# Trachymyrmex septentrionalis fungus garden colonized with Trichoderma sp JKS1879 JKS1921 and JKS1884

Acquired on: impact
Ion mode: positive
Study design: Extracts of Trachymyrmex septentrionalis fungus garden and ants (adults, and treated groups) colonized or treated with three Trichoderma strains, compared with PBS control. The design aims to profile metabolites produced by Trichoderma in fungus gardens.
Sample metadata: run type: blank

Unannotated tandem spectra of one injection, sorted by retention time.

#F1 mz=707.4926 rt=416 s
m/z  intensidade
707.4924  1000
564.5079  7
563.5009  7
517.3229  5
284.3292  7
261.9752  5
184.0728  14
137.1407  5
121.1065  8

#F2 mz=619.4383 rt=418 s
m/z  intensidade
619.4391  1000
558.0153  111
541.0093  30
540.0062  369
494.0033  13
478.9762  14
477.9893  130
475.9927  70
457.9788  22
455.9881  79
415.9731  53
413.9763  46
411.9832  13
395.9673  20
393.9695  80
373.9628  17
371.9666  12
354.9402  12
352.9429  12
351.9594  30
331.9545  41
329.9582  18
291.9385  13
289.9427  25
287.9436  12
248.9796  14
204.9782  11

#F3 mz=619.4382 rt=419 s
m/z  intensidade
619.4380  1000
559.0179  15
558.0172  131
541.0038  28
540.0059  422
478.9926  13
477.9891  162
475.9926  90
457.9851  27
455.9863  84
415.9691  46
413.9777  54
411.9798  17
395.9650  20
393.9696  85
391.9732  14
373.9645  19
353.9525  19
351.9557  37
331.9544  44
329.9564  17
311.9463  17
291.9390  18
290.9289  14
289.9412  22
287.9463  14
269.9390  19
125.9959  13

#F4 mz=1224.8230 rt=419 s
m/z  intensidade
1021.6848  56
1020.6799  76
1014.6825  42
1013.6711  40
923.5892  63
922.5936  268
921.5757  454
810.4931  65
809.4962  195
808.4940  261
773.5298  49
772.5202  61
753.4796  127
752.4767  401
751.4733  1000
710.4238  42
668.4205  66
667.4207  212
666.4196  642
638.4246  38
569.3486  44
568.3566  127
567.3513  476
541.3252  50
540.3153  79
510.3279  215
469.2726  96
454.3116  198
453.3072  957
384.2573  45
384.2208  58
369.2619  69
368.2541  314
340.2686  51
299.1796  53
269.1874  76

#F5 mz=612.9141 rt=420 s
m/z  intensidade
568.3757  246
455.2575  109
454.3149  146
453.3073  489
441.2871  281
441.2477  119
424.2622  121
415.2507  467
384.2300  116
381.2397  169
369.2552  276
368.2508  612
357.1921  127
356.1947  162
341.2591  127
340.2589  474
328.2025  170
311.1721  116
304.2473  121
299.1816  155
284.3292  255
282.1775  124
271.1767  130
270.2191  281
270.1846  197
269.1877  1000
242.1493  199
239.1490  128
221.1422  231
214.1213  189
213.2002  117
212.1641  929
184.1740  240
177.1161  234
133.0903  647
129.1052  152

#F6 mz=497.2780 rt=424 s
m/z  intensidade
497.2766  1000
495.5735  31
495.3828  31
454.0664  34
442.2103  80
441.2103  291
385.1523  110
365.1733  37
355.2492  33
325.2152  39
291.1192  31
277.1801  29
269.2067  40
261.0808  30
217.1186  29
185.0769  30
181.0824  30

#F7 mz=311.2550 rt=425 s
m/z  intensidade
311.2561  1000
309.2958  39
303.1855  83
292.1670  54
272.2863  56
268.3003  51
253.1019  45
217.0838  48
179.1115  41
167.9645  39
167.1044  48
128.9662  49
123.1196  39
109.0993  41

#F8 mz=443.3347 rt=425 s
m/z  intensidade
443.3361  1000
422.4702  29
403.2127  28
364.3659  29
354.3329  35
324.2951  30
303.1894  32
301.1803  47
297.2794  34
297.2132  35
263.1904  27
206.1196  33
202.1127  32
200.1130  65
199.1447  27
192.0698  33
159.1178  33
125.1378  31
123.0479  37
119.0922  39
109.1092  39

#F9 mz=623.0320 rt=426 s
m/z  intensidade
623.0322  932
559.0168  40
558.0184  315
541.0122  116
540.0066  1000
478.9888  43
477.9885  373
475.9949  205
457.9830  76
455.9865  211
415.9727  107
413.9774  114
411.9823  35
395.9662  41
393.9706  223
373.9675  41
353.9563  51
351.9614  90
333.9527  41
331.9521  106
329.9554  35
311.9489  61
291.9391  63
290.9295  48
289.9442  58
287.9481  59
274.9327  39
269.9384  41
125.9962  38

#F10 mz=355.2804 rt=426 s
m/z  intensidade
355.2804  132
339.3795  217
338.3779  1000
297.3385  58
296.3320  373
282.3176  33

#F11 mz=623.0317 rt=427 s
m/z  intensidade
623.0313  907
559.0231  33
558.0176  325
541.0080  124
540.0067  1000
478.9882  47
477.9888  413
475.9919  229
457.9835  47
455.9863  168
415.9711  128
413.9774  146
395.9644  43
393.9685  243
391.9725  32
373.9621  39
354.9424  40
353.9569  69
351.9591  78
333.9500  33
331.9541  117
329.9571  53
311.9469  34
291.9385  43
290.9268  40
289.9418  53
287.9453  48
269.9375  48
245.9382  37
125.9949  42

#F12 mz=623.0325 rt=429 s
m/z  intensidade
623.0333  920
558.0167  355
541.0073  107
540.0064  1000
478.9839  55
477.9884  372
475.9925  250
457.9831  53
455.9865  182
415.9711  141
413.9766  146
395.9657  45
393.9705  215
373.9649  47
353.9556  46
351.9598  88
333.9481  43
331.9535  130
329.9590  34
292.9203  41
291.9397  42
290.9262  57
289.9433  78
287.9480  43
269.9359  35
125.9960  42

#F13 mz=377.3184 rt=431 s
m/z  intensidade
377.3201  537
343.2241  66
311.2960  75
251.1755  50
237.1783  38
219.2126  41
211.1468  58
208.1986  39
202.1160  68
197.1335  37
193.0993  43
184.0863  51
183.1236  38
181.0712  37
179.1028  38
173.1365  55
171.1192  82
169.1048  40
165.0461  42
163.1452  71
162.1428  46
159.1187  479
158.1120  129
157.1046  1000
149.1357  120
143.0858  71
142.0819  114
141.0729  76
135.1261  70
128.0653  37
123.1213  41
121.1077  76
107.0920  109
103.0877  40
102.0968  68
95.0947  60

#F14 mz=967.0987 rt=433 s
m/z  intensidade
880.5711  73
879.5312  121
850.4954  145
791.4667  90
771.4952  192
771.4174  85
770.4855  451
769.4864  1000
769.3813  65
767.4438  147
766.4385  367
683.3927  87
682.4107  97
681.3912  418
653.4238  76
652.3697  94
596.3332  69
523.3204  94
511.2790  88
510.3222  70
468.2781  256
453.3178  87
399.2619  118
395.2621  155
375.2228  165
356.1960  116
355.2011  368
328.2097  88
282.1878  190
247.1749  120
229.1600  69
198.1352  64
197.1364  78
189.0842  83
185.1259  65
175.1154  60

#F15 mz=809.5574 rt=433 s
m/z  intensidade
751.5359  232
749.5178  164
628.5184  437
627.5245  396
625.5131  153
605.5464  210
603.5446  197
603.2997  153
512.3637  169
489.3577  227
480.3412  167
479.3472  210
469.2927  169
427.1967  153
410.1586  150
353.2679  836
323.2042  189
300.8724  169
294.1865  191
283.1578  178
277.2123  180
236.1046  189
233.1515  229
207.9879  325
201.1712  178
198.0621  153
191.1419  167
189.1190  175
187.1545  265
186.0867  216
184.0739  992
182.9619  199
181.1619  180
164.9980  178
146.9846  1000
109.1089  290

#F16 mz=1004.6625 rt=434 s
m/z  intensidade
1004.6633  1000
944.6757  25
761.5331  23
759.5278  38
758.5052  65
754.5438  22
682.4683  20
524.3719  27
524.3392  20
502.3438  20
423.1091  21
299.1008  23
255.1807  29
237.1905  24
231.0997  24
228.1810  23
199.1017  20
157.0326  21
123.0502  35

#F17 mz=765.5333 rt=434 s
m/z  intensidade
765.5327  1000
666.6334  34
563.0188  23
481.3500  24
468.2184  25
435.2322  41
433.2511  26
430.3322  24
428.1394  23
341.1336  28
307.2635  24
289.1585  25
201.1606  28
189.1232  43
186.0761  23
185.0797  65
184.0745  529
169.1243  25
164.0091  72
131.0869  25

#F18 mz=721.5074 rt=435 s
m/z  intensidade
721.5071  1000
653.4373  9
598.3484  8
578.5278  18
577.5260  24
520.2839  11
437.1918  10
391.1031  9
359.1633  8
349.2132  12
339.1828  13
321.2099  8
313.2722  8
279.1756  9
279.1187  8
277.2113  13
269.1163  9
261.1366  10
256.8894  12
251.1833  8
234.1739  9
231.1389  10
221.1180  15
216.0567  8
184.0762  52
167.1404  9
163.0845  10
148.9526  9
135.1232  13
126.0545  9
123.1201  9
123.0835  12
100.9538  8
97.1062  13
95.0940  10
95.0667  9

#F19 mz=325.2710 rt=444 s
m/z  intensidade
325.2708  1000
323.3462  145
284.3264  35
284.1177  30
282.3257  36
272.0572  34
245.0656  31
135.0726  40
107.0899  50
101.0302  53

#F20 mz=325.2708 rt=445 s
m/z  intensidade
325.2740  1000
310.3145  53
295.9310  44
285.3297  48
284.3345  91
282.3209  51
270.3149  46
249.1076  42
226.1109  33
198.0963  47
186.2220  35
174.0998  35
170.1252  41
125.0628  35
123.0798  46
117.0689  40
105.0757  36
95.0906  90

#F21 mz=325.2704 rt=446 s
m/z  intensidade
325.2705  1000
323.3483  178
286.3100  113
260.1805  111
237.0964  143
229.0859  134
202.1029  126
198.1861  156
165.1671  143
158.0810  116
137.1010  128
128.1641  115
95.0488  149

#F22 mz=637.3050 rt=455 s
m/z  intensidade
637.3069  151
634.6783  34
583.2471  89
582.2490  300
581.2413  1000
581.1746  34
526.1824  191
525.1792  365
470.1261  42
469.1126  137
394.0870  165
393.0836  545
338.0230  51
337.0243  561
239.0455  125
189.1671  78
148.1214  41
147.1199  110
133.1052  42

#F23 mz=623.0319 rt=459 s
m/z  intensidade
623.0324  945
559.0171  44
558.0181  318
541.0094  94
540.0052  1000
478.9907  38
477.9901  438
475.9908  296
457.9805  74
455.9871  186
415.9730  170
413.9780  146
411.9816  37
395.9679  76
393.9698  261
391.9730  39
373.9658  37
353.9541  55
352.9440  52
351.9590  93
333.9490  41
331.9543  151
329.9592  52
311.9467  50
291.9392  53
289.9418  76
287.9468  42
269.9364  47
125.9948  47

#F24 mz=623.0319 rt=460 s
m/z  intensidade
623.0324  883
602.0243  39
558.0140  328
541.0100  107
540.0062  1000
478.9890  44
477.9884  419
475.9934  237
457.9840  72
455.9880  210
415.9694  150
413.9759  171
395.9608  33
393.9695  237
391.9734  37
373.9612  35
353.9529  50
352.9416  35
351.9596  125
349.9665  36
331.9533  150
311.9445  39
290.9272  51
289.9423  70
287.9469  47
269.9368  41
204.9745  39

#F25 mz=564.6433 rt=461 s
m/z  intensidade
564.6441  1000
562.3967  21
562.1224  22
548.5800  14
423.2175  14
395.2511  16
332.2542  12
313.3688  12
312.3534  28
310.3127  40
310.2199  13
301.2066  11
284.3327  33
282.2768  18
274.2421  15
269.1417  16
261.2201  13
257.2929  12
256.2999  11
247.1754  11
217.1519  13
184.0759  19
153.0598  12
152.1137  12
147.0846  12
105.0745  13

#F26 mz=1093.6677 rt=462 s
m/z  intensidade
1093.6670  1000
1091.6477  84
1059.6595  77
1005.5764  103
948.5769  64
947.5680  61
934.5555  187
933.5608  259
932.5827  69
931.5740  61
915.5540  63
899.5486  68
897.5628  48
845.4671  66
787.4605  107
773.4440  132
771.4651  70
757.4570  51
755.4241  50
753.4426  64
741.4593  78
667.6345  51
641.3561  58
627.3472  98
615.3483  61
603.3522  56
601.3385  56
599.3505  64
587.3522  48
515.2634  60
496.3571  108
443.2389  53
429.2248  48
373.2337  55
333.2048  61
147.1212  52

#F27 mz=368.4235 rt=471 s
m/z  intensidade
368.4233  1000
366.4156  24
366.3722  9
365.4207  8
352.4069  8
350.1142  8
326.3996  10
326.3417  23
324.3215  10
323.3331  12
311.2696  12
284.3253  9
282.2447  9
264.2283  9
263.1621  8
256.2895  15
243.2150  8
234.2288  9
204.1836  10
201.2405  13
201.0875  8
200.2388  117
184.0781  16
172.2085  9
170.1892  10
135.0835  9
113.1010  9

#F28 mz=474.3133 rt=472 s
m/z  intensidade
427.2525  37
419.2520  32
418.2496  108
417.3846  60
363.1909  324
362.1862  1000
307.1302  133
306.1244  730
252.0520  34
251.0672  56
250.0639  399
174.0294  71
152.1442  40
149.1338  51
139.1131  78

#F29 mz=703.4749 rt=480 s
m/z  intensidade
616.3799  208
615.3850  1000
597.3729  231
563.5037  296
528.2984  131
527.2972  317
502.3609  179
486.2916  253
485.2888  126
476.2689  119
475.2679  228
464.2710  154
463.2648  345
446.2615  176
445.2529  176
434.2598  128
433.2607  124
403.2478  141
391.2445  253
375.1693  181
373.2324  247
362.1739  191
336.2288  165
335.2173  425
317.2044  296
303.1530  347
295.1445  157
281.1760  136
281.1364  158
247.1347  292
223.1311  193
211.0620  131
209.1157  282
207.1415  137
184.0758  795
139.0455  117

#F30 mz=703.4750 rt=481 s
m/z  intensidade
616.3754  137
615.3876  370
598.3702  102
597.3749  82
575.3496  84
564.5108  123
563.5016  184
527.2976  163
505.3087  97
502.3590  88
487.2702  166
475.2621  109
463.2609  267
446.2968  117
445.2496  88
433.2556  97
407.2333  83
403.2503  79
391.2483  205
375.1791  89
335.2194  131
317.2153  107
303.1586  115
277.2218  111
247.1345  156
239.1243  77
223.1330  163
211.0597  169
209.1128  112
198.0509  97
195.1025  86
189.1147  79
185.0791  114
184.0739  1000
153.0606  101
139.0413  104

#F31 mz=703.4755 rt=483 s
m/z  intensidade
615.3958  156
576.3475  43
575.3538  188
564.4907  53
563.5020  131
557.3495  99
547.3610  44
489.3153  55
488.2617  75
487.2650  433
475.2760  60
463.2692  160
447.2646  59
446.2697  52
445.2522  60
435.2273  104
423.2411  47
407.2277  57
392.2482  65
391.2546  88
377.2343  44
336.2170  57
335.2146  160
318.2148  90
317.2135  55
304.1546  49
303.1532  81
294.2853  99
263.1254  217
251.1260  46
247.1612  47
209.1182  94
207.1043  74
185.0836  64
184.0751  1000
184.0409  56

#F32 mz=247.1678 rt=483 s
m/z  intensidade
195.0958  55
165.1257  101
149.0957  87
148.0895  446
147.0862  58
124.0915  1000

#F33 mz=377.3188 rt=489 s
m/z  intensidade
377.3186  405
375.3764  167
318.9472  69
284.3220  57
254.1558  61
253.2014  130
251.1819  98
237.1638  146
224.1512  69
219.1242  65
211.1522  106
197.1295  144
193.0818  72
191.1033  75
187.1401  89
183.1220  147
181.0822  65
172.1225  127
171.1263  158
160.1224  56
159.1196  680
158.1072  235
157.1041  1000
151.0500  63
149.1352  217
145.1053  105
144.0931  73
142.0812  69
129.0754  60
123.1200  57
121.1046  59
109.1055  83
108.0934  59
107.0873  85
99.0470  73
96.0960  73

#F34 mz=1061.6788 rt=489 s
m/z  intensidade
1061.6802  1000
974.5867  408
973.5873  708
939.5782  181
905.5815  145
901.5632  252
881.5651  143
843.5622  306
813.4805  222
811.5029  166
755.4924  152
717.4518  146
700.4575  147
699.4547  166
697.4695  170
697.4175  177
669.4141  169
659.3721  146
656.3873  137
643.3872  225
629.3684  183
615.3517  190
599.3538  145
573.3292  152
549.3353  181
517.2679  249
503.2679  202
501.2793  155
477.2442  137
431.2366  152
419.2367  144
405.2168  144
389.2303  201
379.2043  166
333.2036  336
323.1514  149

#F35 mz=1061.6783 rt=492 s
m/z  intensidade
1061.6754  1000
974.5944  292
973.5956  446
902.5632  101
901.5692  187
883.5569  94
867.5621  107
814.4813  83
813.4840  172
755.4674  157
749.4525  87
741.4553  106
739.4725  123
733.4420  89
729.4575  79
723.4406  100
715.4453  131
668.3951  95
653.3647  84
643.3887  104
641.3752  107
629.3659  160
617.3671  96
615.3541  114
611.3600  103
603.3484  139
589.3348  139
587.3470  118
573.3317  96
571.3530  131
473.2502  90
443.2365  110
431.2394  84
405.2226  96
365.1518  86
333.2045  125

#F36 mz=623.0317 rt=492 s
m/z  intensidade
623.0322  927
620.7087  51
558.0181  318
541.0106  102
540.0060  1000
478.9893  38
477.9879  429
475.9930  212
457.9868  54
455.9851  224
415.9698  172
413.9756  116
411.9799  51
395.9652  45
393.9701  263
391.9767  38
373.9645  50
371.9724  35
353.9570  53
351.9578  102
331.9527  135
311.9503  40
291.9402  43
290.9290  36
289.9426  78
269.9400  37
267.9410  37

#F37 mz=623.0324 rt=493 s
m/z  intensidade
623.0335  908
620.7091  40
559.0214  45
558.0174  319
541.0076  114
540.0068  1000
494.0068  36
478.9887  50
477.9903  376
475.9952  214
463.3375  35
457.9844  76
455.9874  238
415.9730  138
413.9763  160
411.9796  35
395.9641  48
393.9704  234
391.9743  33
373.9651  58
353.9553  59
351.9593  79
331.9537  138
329.9553  46
311.9510  40
309.9546  37
291.9384  39
290.9286  43
289.9432  61
287.9470  46
269.9368  46
245.9387  33

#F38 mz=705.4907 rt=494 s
m/z  intensidade
618.4080  189
617.4009  393
599.3921  97
577.3672  153
576.3593  165
575.3563  460
559.3577  76
558.3478  99
557.3469  294
504.3770  93
488.2692  298
487.2655  1000
475.2670  104
464.2685  152
463.2649  508
447.2643  86
446.2601  79
435.2334  184
423.2332  299
407.2378  94
391.2431  182
335.2163  240
335.1451  120
322.1373  80
319.2232  90
303.1551  83
295.1510  92
267.1212  88
263.1248  299
253.1039  76
247.1307  90
223.1304  177
211.0579  197
207.1006  259
184.0746  774
139.0384  93

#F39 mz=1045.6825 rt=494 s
m/z  intensidade
1045.6892  1000
1043.6669  117
959.6011  155
958.6014  259
957.5931  414
902.5735  75
901.5775  101
886.5834  94
885.5648  168
883.5574  78
867.5646  84
813.4952  109
811.4883  84
797.4899  98
773.4748  72
771.4943  74
767.4725  74
756.4767  133
755.4770  131
741.4545  164
739.4824  86
733.4517  85
729.4581  85
717.4608  99
713.4608  88
699.4283  92
629.3699  98
613.3754  72
603.3491  99
599.3564  79
589.3521  99
573.3436  82
571.3590  73
557.3427  86
351.2149  89
333.2031  182

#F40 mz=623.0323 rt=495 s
m/z  intensidade
623.0320  1000
620.7108  47
559.0168  48
558.0153  296
541.0065  115
540.0054  988
478.9868  50
477.9885  421
475.9923  190
463.3391  74
457.9824  61
455.9858  224
415.9721  127
413.9745  125
411.9811  37
393.9691  198
353.9565  50
351.9611  88
331.9523  85
329.9593  38
291.9404  51
290.9277  61
289.9438  62
287.9467  49
